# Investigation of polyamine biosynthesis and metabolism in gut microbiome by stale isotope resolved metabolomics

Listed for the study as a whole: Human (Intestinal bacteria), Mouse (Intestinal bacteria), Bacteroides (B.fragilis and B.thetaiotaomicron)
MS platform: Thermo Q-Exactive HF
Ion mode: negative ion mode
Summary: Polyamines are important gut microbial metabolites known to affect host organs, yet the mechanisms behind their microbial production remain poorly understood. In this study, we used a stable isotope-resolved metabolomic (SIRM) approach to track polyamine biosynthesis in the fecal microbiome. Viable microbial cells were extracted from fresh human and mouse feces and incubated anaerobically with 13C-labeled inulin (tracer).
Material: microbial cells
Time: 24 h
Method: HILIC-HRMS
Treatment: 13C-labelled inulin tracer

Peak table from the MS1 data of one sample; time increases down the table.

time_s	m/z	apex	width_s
922	96.967	1.9e6	3
922	115.074	1.9e6	4
922	79.955	1.7e6	4
922	111.927	1.6e6	6
922	165.038	1.5e6	16
922	96.958	1.1e6	9
922	84.007	8.9e5	32
922	114.939	8.6e5	4
922	59.012	8.3e5	15
922	121.027	7.7e5	38
922	112.983	4.9e5	15
922	73.027	4.5e5	7
922	271.937	4.7e5	4
924	61.986	1.1e6	1
924	111.945	6.4e5	5
925	61.995	9.8e5	1
925	143.105	4.9e5	3
927	80.963	2.4e6	2
927	65.012	1.0e6	3
928	101.058	2.0e6	10
928	115.074	1.3e6	4
929	61.995	1.2e6	1
929	68.994	1.6e6	3
930	400.990	5.7e5	7
931	61.995	1.3e6	1
931	196.974	4.7e5	5
932	62.995	9.3e5	4
932	131.080	9.3e5	6
932	65.012	1.1e6	6
933	68.994	1.3e6	4
933	59.012	6.2e5	4
934	96.967	1.1e6	2
935	173.102	1.7e7	15
935	91.020	4.4e6	3
935	115.074	1.9e6	7
935	131.080	1.9e6	5
935	165.038	1.7e6	15
935	167.994	1.7e6	25
935	143.105	6.9e5	24
935	176.112	5.0e5	14
936	91.020	4.3e6	3
936	96.967	1.7e6	5
936	65.012	1.3e6	2
938	101.058	2.5e6	4
938	115.074	1.7e6	1
938	112.935	1.4e6	1
938	65.012	1.4e6	3
938	87.043	8.3e5	6
938	93.032	8.0e5	5
938	175.109	6.3e5	15
938	94.978	5.3e5	9
940	96.967	9.6e5	2
940	115.074	1.3e6	2
941	68.994	1.4e6	3
941	59.012	5.4e5	5
942	115.074	1.2e6	3
943	91.020	3.9e6	5
943	101.058	1.9e6	2
943	68.994	1.3e6	2
943	96.967	1.1e6	4
943	93.032	6.0e5	4
944	61.995	1.2e6	1
945	101.058	1.4e6	2
945	91.020	2.6e6	1
946	68.994	1.5e6	2
946	96.967	1.4e6	3
946	65.012	1.1e6	2
946	88.986	6.2e5	22
946	59.012	5.6e5	2
948	115.074	1.4e6	4
948	61.995	1.0e6	1
949	65.012	9.9e5	5
949	68.994	1.4e6	3
949	96.967	1.3e6	3
949	84.007	6.6e5	6
952	59.012	5.3e5	5
952	115.074	1.4e6	3
952	68.994	1.1e6	3
952	61.995	1.0e6	1
954	91.020	4.1e6	5
954	101.058	2.1e6	3
954	68.994	1.4e6	2
957	68.994	1.1e6	2
957	59.012	7.1e5	10
958	84.007	6.0e5	3
958	115.074	9.4e5	2
960	101.058	2.2e6	3
960	61.994	1.8e6	1
960	96.967	1.7e6	3
960	68.994	1.7e6	5
960	65.012	1.4e6	5
960	88.986	8.4e5	3
960	87.043	8.1e5	17
960	121.027	7.1e5	39
960	59.012	6.0e5	2
960	143.105	5.9e5	17
961	91.020	4.5e6	5
961	61.995	1.2e6	1
963	88.986	6.7e5	2
964	88.986	8.0e5	1
